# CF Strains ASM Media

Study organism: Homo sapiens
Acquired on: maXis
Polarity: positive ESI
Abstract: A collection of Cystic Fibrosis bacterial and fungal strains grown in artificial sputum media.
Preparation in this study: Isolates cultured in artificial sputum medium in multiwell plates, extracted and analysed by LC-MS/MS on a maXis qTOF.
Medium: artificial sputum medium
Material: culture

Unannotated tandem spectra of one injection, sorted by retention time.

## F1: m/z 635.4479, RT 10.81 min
m/z 184.065 (I=1250)
m/z 252.272 (I=1038)
m/z 264.267 (I=3809)
m/z 265.273 (I=1520)
m/z 268.292 (I=1000)
m/z 282.276 (I=981)
m/z 283.264 (I=1135)
m/z 292.978 (I=1230)
m/z 307.105 (I=1327)
m/z 311.285 (I=961)
m/z 324.985 (I=923)
m/z 329.822 (I=923)
m/z 443.325 (I=942)
m/z 461.394 (I=923)
m/z 478.310 (I=1230)
m/z 490.556 (I=942)
m/z 521.310 (I=1674)
m/z 523.322 (I=3347)
m/z 524.327 (I=1615)
m/z 534.945 (I=1038)
m/z 571.261 (I=1038)
m/z 575.707 (I=1788)
m/z 592.396 (I=1019)
m/z 601.551 (I=981)
m/z 632.398 (I=1346)
m/z 632.478 (I=1000)
m/z 633.428 (I=5518)
m/z 635.449 (I=10000)

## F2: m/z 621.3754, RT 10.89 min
m/z 90.088 (I=935)
m/z 105.004 (I=950)
m/z 149.958 (I=1116)
m/z 181.027 (I=1071)
m/z 182.061 (I=1071)
m/z 232.088 (I=1011)
m/z 236.246 (I=935)
m/z 250.824 (I=1071)
m/z 286.307 (I=1282)
m/z 296.165 (I=995)
m/z 313.180 (I=10000)
m/z 314.184 (I=3167)
m/z 315.186 (I=1583)
m/z 315.222 (I=1086)
m/z 316.181 (I=1267)
m/z 347.113 (I=1644)
m/z 476.009 (I=1191)
m/z 540.004 (I=1644)
m/z 540.047 (I=1086)
m/z 553.389 (I=5986)
m/z 554.391 (I=2444)
m/z 555.391 (I=1357)
m/z 560.371 (I=980)
m/z 573.364 (I=1116)
m/z 574.372 (I=1011)
m/z 619.367 (I=5537)
m/z 619.443 (I=2157)
m/z 619.589 (I=950)

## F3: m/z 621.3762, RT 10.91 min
m/z 85.103 (I=676)
m/z 117.961 (I=956)
m/z 121.104 (I=629)
m/z 127.040 (I=792)
m/z 180.081 (I=792)
m/z 236.154 (I=781)
m/z 239.145 (I=792)
m/z 263.196 (I=1166)
m/z 264.199 (I=757)
m/z 310.304 (I=851)
m/z 313.182 (I=10000)
m/z 314.187 (I=1689)
m/z 315.184 (I=933)
m/z 340.763 (I=688)
m/z 347.122 (I=851)
m/z 351.967 (I=851)
m/z 477.995 (I=1247)
m/z 530.871 (I=629)
m/z 540.006 (I=629)
m/z 553.390 (I=6211)
m/z 553.464 (I=606)
m/z 554.393 (I=2866)
m/z 555.404 (I=676)
m/z 560.710 (I=618)
m/z 575.378 (I=641)
m/z 618.589 (I=723)
m/z 619.368 (I=4009)
m/z 619.591 (I=816)

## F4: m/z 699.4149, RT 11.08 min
m/z 87.043 (I=958)
m/z 99.079 (I=1130)
m/z 124.086 (I=1188)
m/z 142.894 (I=1149)
m/z 146.098 (I=996)
m/z 156.137 (I=881)
m/z 166.101 (I=1035)
m/z 167.808 (I=900)
m/z 175.151 (I=862)
m/z 183.224 (I=862)
m/z 185.075 (I=862)
m/z 204.128 (I=1092)
m/z 205.123 (I=900)
m/z 231.201 (I=1342)
m/z 233.176 (I=1111)
m/z 237.105 (I=1456)
m/z 261.180 (I=1207)
m/z 313.184 (I=977)
m/z 357.220 (I=958)
m/z 361.173 (I=1053)
m/z 403.272 (I=939)
m/z 409.315 (I=920)
m/z 553.387 (I=2050)
m/z 554.458 (I=1130)
m/z 571.384 (I=996)
m/z 643.531 (I=1437)
m/z 657.440 (I=881)
m/z 699.412 (I=10000)

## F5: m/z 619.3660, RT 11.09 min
m/z 85.031 (I=2361)
m/z 118.093 (I=2705)
m/z 206.112 (I=2489)
m/z 264.268 (I=4463)
m/z 306.203 (I=2318)
m/z 310.020 (I=2189)
m/z 310.325 (I=2532)
m/z 313.178 (I=7080)
m/z 327.329 (I=2146)
m/z 332.963 (I=2274)
m/z 340.305 (I=2017)
m/z 347.174 (I=2103)
m/z 362.276 (I=2017)
m/z 372.016 (I=2617)
m/z 389.257 (I=2705)
m/z 407.234 (I=2189)
m/z 413.985 (I=2318)
m/z 439.770 (I=2017)
m/z 475.998 (I=2318)
m/z 540.003 (I=4678)
m/z 548.399 (I=2103)
m/z 553.391 (I=3477)
m/z 573.379 (I=2791)
m/z 577.358 (I=2146)
m/z 594.381 (I=2103)
m/z 616.579 (I=3691)
m/z 617.566 (I=3005)
m/z 619.366 (I=10000)

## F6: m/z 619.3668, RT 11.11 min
m/z 210.961 (I=1887)
m/z 250.111 (I=1633)
m/z 263.214 (I=1803)
m/z 265.269 (I=1605)
m/z 269.949 (I=1465)
m/z 282.280 (I=1353)
m/z 313.181 (I=1605)
m/z 334.947 (I=2366)
m/z 336.335 (I=1719)
m/z 338.340 (I=1521)
m/z 349.958 (I=1633)
m/z 354.940 (I=1437)
m/z 359.174 (I=1493)
m/z 373.966 (I=1747)
m/z 415.961 (I=1859)
m/z 415.998 (I=1493)
m/z 473.004 (I=1747)
m/z 476.006 (I=1719)
m/z 528.373 (I=1409)
m/z 540.007 (I=4705)
m/z 553.403 (I=2310)
m/z 563.326 (I=1633)
m/z 573.363 (I=2788)
m/z 574.384 (I=1493)
m/z 612.355 (I=1493)
m/z 613.329 (I=1521)
m/z 615.674 (I=1549)
m/z 619.366 (I=10000)

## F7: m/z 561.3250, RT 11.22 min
m/z 90.979 (I=1835)
m/z 116.988 (I=1215)
m/z 141.075 (I=1654)
m/z 181.118 (I=1240)
m/z 183.068 (I=1163)
m/z 252.272 (I=1783)
m/z 256.259 (I=2145)
m/z 263.266 (I=1240)
m/z 264.260 (I=1809)
m/z 282.188 (I=1680)
m/z 282.282 (I=1654)
m/z 309.321 (I=1188)
m/z 310.312 (I=3799)
m/z 338.156 (I=1163)
m/z 339.312 (I=1421)
m/z 365.200 (I=1137)
m/z 373.167 (I=1499)
m/z 407.215 (I=1163)
m/z 415.091 (I=1602)
m/z 503.327 (I=1137)
m/z 515.312 (I=2300)
m/z 516.434 (I=1188)
m/z 518.328 (I=1318)
m/z 558.430 (I=1395)
m/z 558.510 (I=1292)
m/z 559.380 (I=5605)
m/z 559.520 (I=10000)
m/z 561.327 (I=6255)

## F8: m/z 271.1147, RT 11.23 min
m/z 104.049 (I=1464)
m/z 109.133 (I=1164)
m/z 117.057 (I=2046)
m/z 124.088 (I=1023)
m/z 142.877 (I=1023)
m/z 146.061 (I=2399)
m/z 147.068 (I=3491)
m/z 175.064 (I=10000)
m/z 176.066 (I=1129)
m/z 186.057 (I=2769)
m/z 186.221 (I=1235)
m/z 187.069 (I=1393)
m/z 188.071 (I=3298)
m/z 198.124 (I=1235)
m/z 199.115 (I=1111)
m/z 200.071 (I=2487)
m/z 200.101 (I=1182)
m/z 201.075 (I=1041)
m/z 202.089 (I=2081)
m/z 212.100 (I=988)
m/z 214.086 (I=1288)
m/z 226.089 (I=2046)
m/z 227.094 (I=1041)
m/z 228.102 (I=1094)
m/z 228.123 (I=988)
m/z 231.120 (I=1005)
m/z 240.100 (I=1058)
m/z 244.096 (I=1129)

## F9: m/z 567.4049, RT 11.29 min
m/z 101.070 (I=1338)
m/z 157.088 (I=1482)
m/z 211.064 (I=1049)
m/z 224.231 (I=1091)
m/z 237.243 (I=1029)
m/z 255.239 (I=1111)
m/z 263.201 (I=1070)
m/z 264.268 (I=10000)
m/z 264.306 (I=1132)
m/z 266.274 (I=1152)
m/z 281.293 (I=1049)
m/z 282.277 (I=6851)
m/z 283.121 (I=1152)
m/z 283.283 (I=1729)
m/z 285.336 (I=1070)
m/z 299.307 (I=1132)
m/z 310.310 (I=5410)
m/z 311.312 (I=1831)
m/z 313.183 (I=1975)
m/z 326.172 (I=1091)
m/z 327.195 (I=1173)
m/z 327.257 (I=1152)
m/z 327.335 (I=2469)
m/z 328.239 (I=1338)
m/z 377.191 (I=1276)
m/z 508.423 (I=1564)
m/z 564.388 (I=1152)
m/z 567.402 (I=1193)

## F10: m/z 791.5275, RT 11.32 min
m/z 47.939 (I=4482)
m/z 115.077 (I=4827)
m/z 117.091 (I=4053)
m/z 139.075 (I=4224)
m/z 146.086 (I=5518)
m/z 157.121 (I=9829)
m/z 159.137 (I=5347)
m/z 161.077 (I=4741)
m/z 177.122 (I=4482)
m/z 182.893 (I=6035)
m/z 195.143 (I=4482)
m/z 203.132 (I=7153)
m/z 206.139 (I=9829)
m/z 206.218 (I=6035)
m/z 215.162 (I=8276)
m/z 293.202 (I=6206)
m/z 294.927 (I=4741)
m/z 313.196 (I=5518)
m/z 337.242 (I=5000)
m/z 590.553 (I=4656)
m/z 603.556 (I=5259)
m/z 654.589 (I=4397)
m/z 676.620 (I=5171)
m/z 747.051 (I=4741)
m/z 788.060 (I=4915)
m/z 789.527 (I=10000)
m/z 789.626 (I=4915)
m/z 791.519 (I=6895)

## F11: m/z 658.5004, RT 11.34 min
m/z 87.041 (I=834)
m/z 97.065 (I=834)
m/z 131.087 (I=715)
m/z 175.133 (I=729)
m/z 179.074 (I=821)
m/z 189.063 (I=848)
m/z 225.075 (I=1841)
m/z 227.091 (I=834)
m/z 283.261 (I=980)
m/z 297.202 (I=941)
m/z 304.123 (I=808)
m/z 323.131 (I=861)
m/z 408.089 (I=715)
m/z 432.237 (I=1881)
m/z 434.246 (I=1086)
m/z 453.376 (I=742)
m/z 489.308 (I=1126)
m/z 544.358 (I=3445)
m/z 546.376 (I=3311)
m/z 547.379 (I=1669)
m/z 594.007 (I=768)
m/z 599.422 (I=755)
m/z 601.452 (I=702)
m/z 643.514 (I=729)
m/z 655.509 (I=742)
m/z 656.485 (I=3218)
m/z 656.691 (I=715)
m/z 658.503 (I=10000)

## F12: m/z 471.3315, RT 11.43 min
m/z 163.000 (I=1163)
m/z 175.036 (I=930)
m/z 197.081 (I=1099)
m/z 213.236 (I=740)
m/z 287.172 (I=740)
m/z 289.133 (I=740)
m/z 337.170 (I=1078)
m/z 371.097 (I=803)
m/z 414.160 (I=634)
m/z 425.318 (I=634)
m/z 427.260 (I=550)
m/z 430.978 (I=825)
m/z 451.348 (I=698)
m/z 453.254 (I=698)
m/z 456.209 (I=592)
m/z 464.162 (I=592)
m/z 468.415 (I=782)
m/z 468.506 (I=1163)
m/z 469.229 (I=930)
m/z 469.380 (I=1015)
m/z 471.333 (I=10000)

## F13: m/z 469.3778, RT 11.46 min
m/z 80.950 (I=6094)
m/z 82.942 (I=5811)
m/z 86.105 (I=5239)
m/z 87.045 (I=6191)
m/z 89.026 (I=6665)
m/z 89.059 (I=6094)
m/z 105.096 (I=5522)
m/z 107.965 (I=6665)
m/z 111.114 (I=6191)
m/z 114.090 (I=5430)
m/z 177.019 (I=5522)
m/z 177.114 (I=6572)
m/z 212.227 (I=5903)
m/z 212.248 (I=6001)
m/z 244.232 (I=8286)
m/z 253.049 (I=7046)
m/z 261.167 (I=5142)
m/z 279.062 (I=5239)
m/z 287.177 (I=10000)
m/z 294.792 (I=5903)
m/z 306.813 (I=5049)
m/z 330.816 (I=6191)
m/z 330.878 (I=5811)
m/z 345.233 (I=5142)
m/z 353.280 (I=5332)
m/z 437.702 (I=6001)
m/z 450.478 (I=6284)
m/z 469.378 (I=6763)

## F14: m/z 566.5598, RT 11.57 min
m/z 109.099 (I=1093)
m/z 187.038 (I=835)
m/z 205.853 (I=994)
m/z 229.112 (I=1014)
m/z 241.132 (I=974)
m/z 256.966 (I=1113)
m/z 264.270 (I=5151)
m/z 265.271 (I=1432)
m/z 281.292 (I=855)
m/z 282.276 (I=4333)
m/z 282.328 (I=1133)
m/z 283.277 (I=3240)
m/z 284.295 (I=875)
m/z 292.296 (I=2207)
m/z 299.307 (I=2186)
m/z 302.317 (I=1272)
m/z 303.126 (I=1293)
m/z 309.150 (I=994)
m/z 309.327 (I=895)
m/z 310.255 (I=795)
m/z 310.311 (I=10000)
m/z 311.292 (I=875)
m/z 311.314 (I=994)
m/z 312.331 (I=1193)
m/z 327.344 (I=835)
m/z 429.291 (I=974)
m/z 433.221 (I=994)
m/z 477.419 (I=1014)

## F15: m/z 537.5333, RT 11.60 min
m/z 59.031 (I=1477)
m/z 93.073 (I=1556)
m/z 151.043 (I=1214)
m/z 172.113 (I=1320)
m/z 213.190 (I=1135)
m/z 214.157 (I=1663)
m/z 222.143 (I=1320)
m/z 252.265 (I=1135)
m/z 262.257 (I=1082)
m/z 264.268 (I=2454)
m/z 265.272 (I=1636)
m/z 271.276 (I=1451)
m/z 273.800 (I=1240)
m/z 280.861 (I=1240)
m/z 281.050 (I=1135)
m/z 281.077 (I=1610)
m/z 281.254 (I=1055)
m/z 281.293 (I=2031)
m/z 282.280 (I=10000)
m/z 283.282 (I=5674)
m/z 299.064 (I=1320)
m/z 299.304 (I=4880)
m/z 300.310 (I=1320)
m/z 310.306 (I=1187)
m/z 408.796 (I=1794)
m/z 511.233 (I=1055)
m/z 518.500 (I=1320)
m/z 535.314 (I=1214)

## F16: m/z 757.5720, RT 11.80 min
m/z 99.082 (I=1422)
m/z 146.982 (I=1820)
m/z 149.042 (I=941)
m/z 166.016 (I=1276)
m/z 167.058 (I=1548)
m/z 179.989 (I=1360)
m/z 184.073 (I=10000)
m/z 185.072 (I=1151)
m/z 200.124 (I=1213)
m/z 206.904 (I=1234)
m/z 221.087 (I=1213)
m/z 226.046 (I=941)
m/z 239.094 (I=1004)
m/z 283.051 (I=1318)
m/z 299.063 (I=2406)
m/z 341.076 (I=1213)
m/z 354.948 (I=1213)
m/z 355.072 (I=2092)
m/z 356.073 (I=983)
m/z 415.043 (I=1339)
m/z 463.212 (I=1088)
m/z 516.899 (I=1004)
m/z 524.989 (I=1130)
m/z 552.514 (I=1046)
m/z 619.529 (I=1004)
m/z 687.618 (I=983)
m/z 705.223 (I=1234)
m/z 757.569 (I=4602)

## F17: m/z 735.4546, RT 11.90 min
m/z 96.921 (I=1205)
m/z 117.093 (I=1133)
m/z 120.968 (I=1205)
m/z 164.009 (I=1566)
m/z 184.074 (I=10000)
m/z 184.108 (I=1445)
m/z 185.075 (I=1519)
m/z 243.940 (I=1494)
m/z 289.207 (I=1060)
m/z 291.225 (I=1831)
m/z 303.123 (I=1060)
m/z 308.287 (I=964)
m/z 315.187 (I=1229)
m/z 413.274 (I=1157)
m/z 443.305 (I=988)
m/z 471.276 (I=1085)
m/z 480.247 (I=1180)
m/z 500.944 (I=940)
m/z 544.334 (I=1445)
m/z 577.531 (I=1133)
m/z 590.342 (I=1398)
m/z 591.540 (I=1638)
m/z 619.523 (I=1085)
m/z 631.430 (I=1060)
m/z 675.045 (I=1205)
m/z 676.999 (I=1349)
m/z 733.553 (I=1036)
m/z 735.458 (I=4241)

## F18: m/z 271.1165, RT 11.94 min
m/z 93.058 (I=1152)
m/z 100.079 (I=714)
m/z 106.064 (I=1023)
m/z 118.067 (I=1088)
m/z 124.086 (I=1152)
m/z 125.143 (I=1201)
m/z 126.096 (I=779)
m/z 130.066 (I=1608)
m/z 132.083 (I=746)
m/z 145.995 (I=746)
m/z 146.062 (I=3394)
m/z 147.068 (I=2273)
m/z 157.053 (I=1055)
m/z 159.069 (I=876)
m/z 172.092 (I=876)
m/z 173.089 (I=925)
m/z 175.063 (I=10000)
m/z 176.065 (I=1802)
m/z 186.056 (I=3345)
m/z 188.071 (I=2240)
m/z 198.107 (I=909)
m/z 202.111 (I=909)
m/z 204.128 (I=1071)
m/z 212.080 (I=763)
m/z 213.085 (I=1234)
m/z 214.082 (I=1023)
m/z 232.124 (I=812)
m/z 240.106 (I=763)

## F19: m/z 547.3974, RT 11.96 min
m/z 193.010 (I=6753)
m/z 193.915 (I=1343)
m/z 196.064 (I=2164)
m/z 211.015 (I=1680)
m/z 227.082 (I=2239)
m/z 254.975 (I=2426)
m/z 269.136 (I=1940)
m/z 270.255 (I=2462)
m/z 279.277 (I=1865)
m/z 299.354 (I=1940)
m/z 305.138 (I=10000)
m/z 306.139 (I=4067)
m/z 312.145 (I=1754)
m/z 323.123 (I=2388)
m/z 371.165 (I=1754)
m/z 379.177 (I=1604)
m/z 387.169 (I=1567)
m/z 417.227 (I=2239)
m/z 419.284 (I=1493)
m/z 487.294 (I=2500)
m/z 501.326 (I=1381)
m/z 509.029 (I=1642)
m/z 514.217 (I=2351)
m/z 527.322 (I=1903)
m/z 544.565 (I=1455)
m/z 544.616 (I=1791)
m/z 545.307 (I=1642)
m/z 545.376 (I=1754)

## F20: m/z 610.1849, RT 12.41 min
m/z 74.052 (I=2403)
m/z 135.045 (I=1776)
m/z 147.069 (I=2130)
m/z 149.042 (I=3279)
m/z 207.030 (I=1995)
m/z 221.085 (I=2350)
m/z 226.050 (I=1858)
m/z 239.092 (I=7239)
m/z 247.246 (I=1885)
m/z 266.998 (I=4206)
m/z 276.098 (I=1858)
m/z 281.055 (I=2103)
m/z 282.057 (I=1803)
m/z 283.050 (I=2677)
m/z 283.276 (I=1940)
m/z 285.012 (I=5327)
m/z 299.066 (I=1803)
m/z 355.073 (I=10000)
m/z 356.070 (I=4780)
m/z 357.074 (I=1885)
m/z 400.985 (I=2076)
m/z 401.984 (I=2540)
m/z 415.030 (I=2869)
m/z 416.033 (I=2021)
m/z 417.026 (I=2103)
m/z 418.994 (I=4753)
m/z 419.992 (I=2240)
m/z 604.427 (I=2158)

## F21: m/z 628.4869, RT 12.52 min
m/z 115.089 (I=1458)
m/z 208.893 (I=1868)
m/z 209.074 (I=1299)
m/z 233.915 (I=1025)
m/z 238.906 (I=1025)
m/z 257.247 (I=1436)
m/z 265.188 (I=1139)
m/z 289.275 (I=1071)
m/z 352.141 (I=1207)
m/z 356.053 (I=1093)
m/z 364.995 (I=1002)
m/z 369.303 (I=1207)
m/z 370.331 (I=980)
m/z 376.284 (I=1230)
m/z 426.331 (I=1093)
m/z 482.991 (I=1572)
m/z 503.465 (I=1071)
m/z 558.918 (I=1071)
m/z 560.383 (I=956)
m/z 560.501 (I=10000)
m/z 561.499 (I=2118)
m/z 561.586 (I=1093)
m/z 562.517 (I=3008)
m/z 563.194 (I=1185)
m/z 625.325 (I=1161)
m/z 626.295 (I=1436)
m/z 626.554 (I=1389)
m/z 626.922 (I=1139)

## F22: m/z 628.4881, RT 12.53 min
m/z 164.075 (I=1323)
m/z 216.922 (I=1085)
m/z 233.170 (I=933)
m/z 264.263 (I=1085)
m/z 290.961 (I=976)
m/z 300.967 (I=1128)
m/z 327.228 (I=998)
m/z 333.279 (I=868)
m/z 339.341 (I=933)
m/z 351.306 (I=933)
m/z 357.067 (I=933)
m/z 380.235 (I=911)
m/z 433.197 (I=955)
m/z 472.260 (I=1171)
m/z 501.001 (I=1063)
m/z 518.350 (I=998)
m/z 532.017 (I=889)
m/z 544.519 (I=998)
m/z 560.502 (I=10000)
m/z 560.626 (I=889)
m/z 561.335 (I=1107)
m/z 561.505 (I=6182)
m/z 562.503 (I=2213)
m/z 579.142 (I=868)
m/z 625.305 (I=868)
m/z 625.557 (I=955)
m/z 626.332 (I=1301)
m/z 626.557 (I=889)

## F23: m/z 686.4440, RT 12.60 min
m/z 125.131 (I=1333)
m/z 150.062 (I=1381)
m/z 184.075 (I=1000)
m/z 214.084 (I=1024)
m/z 233.173 (I=1047)
m/z 242.285 (I=976)
m/z 261.179 (I=1047)
m/z 264.266 (I=1119)
m/z 266.176 (I=1881)
m/z 326.775 (I=1523)
m/z 341.207 (I=1047)
m/z 370.721 (I=1357)
m/z 371.268 (I=1095)
m/z 409.214 (I=1548)
m/z 549.479 (I=1238)
m/z 558.241 (I=1047)
m/z 559.077 (I=1095)
m/z 560.503 (I=10000)
m/z 560.601 (I=1500)
m/z 561.502 (I=3000)
m/z 610.436 (I=1523)
m/z 615.062 (I=1095)
m/z 615.496 (I=1119)
m/z 616.492 (I=1047)
m/z 682.616 (I=1428)
m/z 683.431 (I=1381)
m/z 683.535 (I=2571)
m/z 686.435 (I=1666)

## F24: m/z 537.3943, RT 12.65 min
m/z 79.055 (I=259)
m/z 81.066 (I=211)
m/z 90.975 (I=285)
m/z 93.880 (I=233)
m/z 140.073 (I=214)
m/z 200.948 (I=230)
m/z 204.236 (I=211)
m/z 208.904 (I=256)
m/z 235.244 (I=243)
m/z 239.237 (I=211)
m/z 252.268 (I=1982)
m/z 256.258 (I=512)
m/z 264.269 (I=10000)
m/z 265.273 (I=2181)
m/z 266.276 (I=304)
m/z 272.971 (I=217)
m/z 282.278 (I=1925)
m/z 283.282 (I=534)
m/z 308.297 (I=230)
m/z 311.293 (I=342)
m/z 336.371 (I=243)
m/z 369.209 (I=253)
m/z 400.996 (I=237)
m/z 490.491 (I=278)
m/z 515.340 (I=240)
m/z 520.512 (I=253)
m/z 534.348 (I=294)
m/z 537.394 (I=4749)

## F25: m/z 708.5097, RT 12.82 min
m/z 179.144 (I=872)
m/z 204.810 (I=773)
m/z 227.217 (I=970)
m/z 257.275 (I=987)
m/z 293.939 (I=806)
m/z 305.157 (I=839)
m/z 321.179 (I=1003)
m/z 441.202 (I=1020)
m/z 450.393 (I=757)
m/z 459.245 (I=740)
m/z 495.264 (I=4688)
m/z 496.263 (I=3027)
m/z 538.386 (I=822)
m/z 551.328 (I=9673)
m/z 552.330 (I=6611)
m/z 553.341 (I=1415)
m/z 607.259 (I=938)
m/z 607.390 (I=10000)
m/z 608.392 (I=2961)
m/z 609.399 (I=2172)
m/z 609.701 (I=822)
m/z 663.450 (I=5742)
m/z 664.217 (I=970)
m/z 664.455 (I=3406)
m/z 664.546 (I=1102)
m/z 665.459 (I=1464)
m/z 705.454 (I=773)
m/z 706.431 (I=1595)

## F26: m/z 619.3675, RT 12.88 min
m/z 106.044 (I=1383)
m/z 150.104 (I=922)
m/z 211.015 (I=945)
m/z 241.098 (I=1129)
m/z 253.191 (I=1267)
m/z 298.056 (I=968)
m/z 341.153 (I=1290)
m/z 351.966 (I=1175)
m/z 371.238 (I=1428)
m/z 373.025 (I=1106)
m/z 377.013 (I=991)
m/z 417.211 (I=1175)
m/z 448.291 (I=1383)
m/z 461.113 (I=1106)
m/z 475.996 (I=1014)
m/z 505.349 (I=1106)
m/z 520.902 (I=1175)
m/z 535.378 (I=922)
m/z 558.012 (I=968)
m/z 573.359 (I=1383)
m/z 582.414 (I=1106)
m/z 608.406 (I=1060)
m/z 616.587 (I=1313)
m/z 616.706 (I=1313)
m/z 617.366 (I=1405)
m/z 617.410 (I=945)
m/z 617.590 (I=1083)
m/z 619.366 (I=10000)

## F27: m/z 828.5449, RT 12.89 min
m/z 105.847 (I=1189)
m/z 117.091 (I=1033)
m/z 124.091 (I=1072)
m/z 124.113 (I=994)
m/z 149.068 (I=799)
m/z 157.120 (I=1423)
m/z 161.109 (I=818)
m/z 162.103 (I=1053)
m/z 163.098 (I=936)
m/z 164.098 (I=838)
m/z 164.123 (I=877)
m/z 164.141 (I=994)
m/z 165.114 (I=3254)
m/z 166.098 (I=10000)
m/z 166.138 (I=877)
m/z 167.101 (I=1754)
m/z 168.100 (I=780)
m/z 175.036 (I=780)
m/z 327.228 (I=897)
m/z 538.399 (I=994)
m/z 607.407 (I=877)
m/z 663.443 (I=780)
m/z 688.451 (I=818)
m/z 702.410 (I=721)
m/z 702.595 (I=858)
m/z 703.406 (I=760)
m/z 810.704 (I=721)
m/z 828.539 (I=780)

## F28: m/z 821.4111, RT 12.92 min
m/z 90.976 (I=840)
m/z 112.091 (I=778)
m/z 156.086 (I=746)
m/z 156.138 (I=2006)
m/z 157.120 (I=902)
m/z 158.155 (I=840)
m/z 158.188 (I=855)
m/z 159.088 (I=980)
m/z 160.078 (I=684)
m/z 160.132 (I=778)
m/z 161.079 (I=746)
m/z 161.110 (I=793)
m/z 162.109 (I=886)
m/z 200.121 (I=840)
m/z 487.383 (I=886)
m/z 537.401 (I=980)
m/z 538.416 (I=1011)
m/z 587.414 (I=778)
m/z 684.223 (I=778)
m/z 685.081 (I=715)
m/z 685.437 (I=10000)
m/z 686.440 (I=2520)
m/z 686.603 (I=855)
m/z 688.614 (I=948)
m/z 726.440 (I=871)
m/z 762.479 (I=746)
m/z 808.680 (I=902)
m/z 819.673 (I=917)

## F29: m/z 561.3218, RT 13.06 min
m/z 88.094 (I=1160)
m/z 108.057 (I=1014)
m/z 142.094 (I=1490)
m/z 162.027 (I=1324)
m/z 200.951 (I=1180)
m/z 203.061 (I=911)
m/z 217.102 (I=994)
m/z 237.111 (I=870)
m/z 240.978 (I=870)
m/z 259.217 (I=1014)
m/z 282.278 (I=1160)
m/z 310.307 (I=994)
m/z 322.295 (I=973)
m/z 327.332 (I=1139)
m/z 353.208 (I=1242)
m/z 372.973 (I=931)
m/z 390.160 (I=994)
m/z 457.266 (I=952)
m/z 458.274 (I=1139)
m/z 513.442 (I=891)
m/z 515.317 (I=1615)
m/z 546.320 (I=1077)
m/z 557.143 (I=1056)
m/z 558.574 (I=994)
m/z 559.331 (I=1345)
m/z 559.380 (I=4722)
m/z 559.515 (I=3997)
m/z 561.321 (I=10000)

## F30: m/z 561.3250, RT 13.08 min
m/z 96.921 (I=1459)
m/z 106.948 (I=1061)
m/z 153.090 (I=1088)
m/z 186.125 (I=1698)
m/z 216.921 (I=3289)
m/z 242.282 (I=1379)
m/z 242.848 (I=1406)
m/z 254.994 (I=1141)
m/z 257.987 (I=1247)
m/z 258.111 (I=1486)
m/z 282.275 (I=1910)
m/z 302.935 (I=1008)
m/z 321.161 (I=1167)
m/z 334.972 (I=1008)
m/z 341.097 (I=1141)
m/z 369.153 (I=1300)
m/z 434.318 (I=1353)
m/z 457.281 (I=1008)
m/z 469.314 (I=1008)
m/z 474.695 (I=1565)
m/z 490.300 (I=1353)
m/z 515.316 (I=2255)
m/z 558.476 (I=1617)
m/z 558.542 (I=1724)
m/z 559.303 (I=1114)
m/z 559.382 (I=5942)
m/z 559.518 (I=6553)
m/z 561.322 (I=10000)

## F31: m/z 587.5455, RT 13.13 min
m/z 80.950 (I=1169)
m/z 90.973 (I=1445)
m/z 140.071 (I=986)
m/z 199.148 (I=1467)
m/z 213.111 (I=1055)
m/z 216.929 (I=1490)
m/z 232.952 (I=1399)
m/z 242.839 (I=1009)
m/z 250.966 (I=1009)
m/z 260.175 (I=1331)
m/z 264.273 (I=1675)
m/z 275.143 (I=1009)
m/z 287.961 (I=1216)
m/z 297.284 (I=1331)
m/z 312.317 (I=1124)
m/z 322.809 (I=1193)
m/z 342.770 (I=917)
m/z 348.966 (I=917)
m/z 399.970 (I=1169)
m/z 421.142 (I=1169)
m/z 421.199 (I=1009)
m/z 429.188 (I=1055)
m/z 460.369 (I=963)
m/z 479.358 (I=1354)
m/z 519.255 (I=941)
m/z 544.996 (I=986)
m/z 584.622 (I=1193)
m/z 587.549 (I=10000)

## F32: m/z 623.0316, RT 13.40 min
m/z 125.993 (I=1913)
m/z 146.993 (I=1820)
m/z 232.986 (I=1820)
m/z 267.944 (I=1758)
m/z 289.941 (I=1758)
m/z 330.021 (I=2314)
m/z 332.992 (I=2529)
m/z 333.974 (I=1790)
m/z 351.959 (I=2037)
m/z 352.939 (I=2623)
m/z 353.956 (I=2129)
m/z 354.828 (I=2684)
m/z 356.946 (I=1758)
m/z 371.971 (I=2962)
m/z 372.943 (I=2345)
m/z 393.965 (I=2437)
m/z 399.314 (I=2159)
m/z 413.986 (I=1758)
m/z 447.306 (I=2282)
m/z 475.991 (I=4318)
m/z 476.023 (I=2098)
m/z 477.987 (I=3146)
m/z 494.973 (I=2159)
m/z 540.000 (I=7251)
m/z 542.026 (I=2561)
m/z 558.018 (I=2715)
m/z 607.616 (I=2005)
m/z 623.033 (I=10000)

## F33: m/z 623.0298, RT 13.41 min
m/z 125.996 (I=1400)
m/z 215.229 (I=1600)
m/z 248.975 (I=1222)
m/z 269.994 (I=1423)
m/z 285.806 (I=1378)
m/z 286.899 (I=1222)
m/z 324.913 (I=1533)
m/z 372.710 (I=1244)
m/z 391.972 (I=2222)
m/z 392.003 (I=1355)
m/z 393.969 (I=1978)
m/z 398.782 (I=1466)
m/z 412.010 (I=1289)
m/z 413.972 (I=1400)
m/z 415.976 (I=1555)
m/z 428.365 (I=1489)
m/z 450.009 (I=1400)
m/z 455.988 (I=2933)
m/z 475.990 (I=1423)
m/z 477.991 (I=3178)
m/z 494.004 (I=1623)
m/z 499.192 (I=1466)
m/z 511.790 (I=1378)
m/z 540.013 (I=5355)
m/z 541.024 (I=1444)
m/z 543.911 (I=1334)
m/z 558.011 (I=2267)
m/z 623.030 (I=10000)
